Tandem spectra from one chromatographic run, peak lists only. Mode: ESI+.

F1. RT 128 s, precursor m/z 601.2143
# top (above 60% of base peak)
345.0926
# mid (5-25%)
219.1123 284.0746 573.2171
# low (below 5%)
240.0406 355.0765 539.8835

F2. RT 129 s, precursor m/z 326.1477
# top (above 60% of base peak)
303.1013 326.1490
# high (25-60%)
321.1114
# mid (5-25%)
70.0657 136.0615 219.1149 285.0913
# low (below 5%)
187.0020 201.1012 260.0467

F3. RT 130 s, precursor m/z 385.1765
# top (above 60% of base peak)
385.1776
# mid (5-25%)
219.1071 255.1140 303.3247
# low (below 5%)
66.0478 107.8494 221.2448

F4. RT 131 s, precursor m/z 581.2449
# top (above 60% of base peak)
345.0923
# mid (5-25%)
86.0975 217.0907 217.1245 219.1005 219.1207 284.0771 303.3315 374.6575 553.2480

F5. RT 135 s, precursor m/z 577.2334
# top (above 60% of base peak)
303.1013
# high (25-60%)
216.9712 321.1119 331.0969
# mid (5-25%)
88.1126 216.9979 285.0917 285.2602 303.3437 349.1064

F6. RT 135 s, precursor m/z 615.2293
# top (above 60% of base peak)
345.0922 359.1084
# mid (5-25%)
217.1527 284.0766 298.0933 587.2343
# low (below 5%)
120.0808 345.0434 373.0877 387.1020

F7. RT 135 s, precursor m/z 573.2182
# top (above 60% of base peak)
345.0919
# mid (5-25%)
250.7991 284.0757 303.3239 317.6719 447.8661 497.1464 573.2146
# low (below 5%)
87.9645 132.9151

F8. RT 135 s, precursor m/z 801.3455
# top (above 60% of base peak)
345.0932
# high (25-60%)
217.2370 573.2189
# mid (5-25%)
194.0565 217.2626 230.9545 284.0760 303.3207

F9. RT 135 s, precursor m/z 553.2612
# top (above 60% of base peak)
553.2584
# high (25-60%)
345.0907
# mid (5-25%)
193.1397 219.1102 303.3178 343.0976 401.1385 410.6675 501.7188 535.2484

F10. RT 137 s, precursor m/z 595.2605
# top (above 60% of base peak)
359.1081
# high (25-60%)
567.2665
# mid (5-25%)
217.2019 217.2279 298.0908 303.3339
# low (below 5%)
86.0970

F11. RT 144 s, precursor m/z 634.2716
# top (above 60% of base peak)
398.1191
# mid (5-25%)
70.0656 130.0650 362.0976 380.1083 408.1015 496.7484
# low (below 5%)
95.9232 363.2768 607.0441

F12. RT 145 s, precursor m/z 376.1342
# top (above 60% of base peak)
86.0969 353.1190
# high (25-60%)
307.1145
# mid (5-25%)
181.1693 209.1646 212.0399 240.0349 251.0500 325.1245 353.0149

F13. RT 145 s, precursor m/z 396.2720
# top (above 60% of base peak)
396.2723
# mid (5-25%)
303.3371 368.0771 373.0996
# low (below 5%)
130.0654 356.3286 372.0973

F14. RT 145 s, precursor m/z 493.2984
# top (above 60% of base peak)
493.2999
# mid (5-25%)
81.1059 130.0885 303.3108 303.3507 457.0631

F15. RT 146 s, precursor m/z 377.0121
# top (above 60% of base peak)
164.0164 377.0122
# mid (5-25%)
148.0214 165.0241 190.0323 207.0353 277.0634 286.9800 298.9810 316.9917

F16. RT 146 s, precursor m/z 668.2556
# top (above 60% of base peak)
398.1191
# mid (5-25%)
130.0651 219.1202 359.1086 362.0968 380.1062 408.1052 432.1010
# low (below 5%)
303.3372 398.1794

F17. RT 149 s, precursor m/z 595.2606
# top (above 60% of base peak)
359.1079
# mid (5-25%)
298.0917 567.2651
# low (below 5%)
303.3207 387.1019

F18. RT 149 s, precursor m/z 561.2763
# top (above 60% of base peak)
533.2809
# mid (5-25%)
86.0970 154.1589 181.1701 307.1137 325.1234 353.1168 390.1868 392.2029 404.1971

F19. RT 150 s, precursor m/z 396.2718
# top (above 60% of base peak)
396.2721
# mid (5-25%)
217.0777 368.0780 373.1010
# low (below 5%)
76.9647 130.0649 217.1030 303.3065 303.3406 355.0965

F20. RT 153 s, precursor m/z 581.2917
# top (above 60% of base peak)
217.0381
# high (25-60%)
563.2802
# mid (5-25%)
303.3349 316.9196 321.1375 345.8730 357.1142 415.1540 433.1588

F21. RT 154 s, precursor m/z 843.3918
# top (above 60% of base peak)
359.1079
# high (25-60%)
601.2510
# mid (5-25%)
298.0916
# low (below 5%)
358.1116

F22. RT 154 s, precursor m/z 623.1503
# top (above 60% of base peak)
353.0136
# high (25-60%)
307.0076 359.1087 362.9979 381.0085
# mid (5-25%)
219.1149 255.0643 335.0027 337.0200 595.1541

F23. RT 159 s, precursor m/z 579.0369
# top (above 60% of base peak)
342.9899 579.0374
# high (25-60%)
361.0009
# mid (5-25%)
218.8916
# low (below 5%)
111.9289 428.4573

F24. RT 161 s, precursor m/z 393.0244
# top (above 60% of base peak)
275.0549
# high (25-60%)
178.0324 179.0398 255.0648 266.0496 284.0600 313.0557 393.0245
# mid (5-25%)
217.1808 314.9930

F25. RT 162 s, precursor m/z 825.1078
# top (above 60% of base peak)
589.0612
# high (25-60%)
307.0074 353.0135
# mid (5-25%)
303.3442 335.0033 571.0537
# low (below 5%)
82.9856 362.9131 472.4892

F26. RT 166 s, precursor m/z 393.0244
# top (above 60% of base peak)
179.0399 393.0261
# high (25-60%)
162.0372 178.0321 314.9933 383.0242
# mid (5-25%)
302.9956 337.0204 351.1004 365.0789

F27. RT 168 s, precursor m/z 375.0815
# top (above 60% of base peak)
302.0373 375.0820
# mid (5-25%)
91.0545 180.1744 191.0187 217.0278 301.0296 332.0748 350.0875 352.1053

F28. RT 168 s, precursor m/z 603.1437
# top (above 60% of base peak)
345.0280
# high (25-60%)
363.0373
# mid (5-25%)
303.3390 327.0186 344.9811 350.9979 351.1011 603.1428
# low (below 5%)
74.0972 309.0081

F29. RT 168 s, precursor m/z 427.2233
# top (above 60% of base peak)
427.2204
# mid (5-25%)
118.0054 150.0229 176.9431 196.0152 267.9479 297.1621 303.3141 303.3463 353.1541

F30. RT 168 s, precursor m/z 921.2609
# top (above 60% of base peak)
350.9982 445.0145 645.1341
# high (25-60%)
627.1197
# mid (5-25%)
303.3267 536.0720 550.0510 554.0828 609.1147 849.5466

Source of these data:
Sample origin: Staphylococcus
Instrument: Q Exactive HF
Preparation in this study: Butanol extraction of culture supernatant; LC-MS/MS on Q Exactive HF.
Study: Staphylococcus epidermidis antimicrobial peptides and heterologous BGC knockout
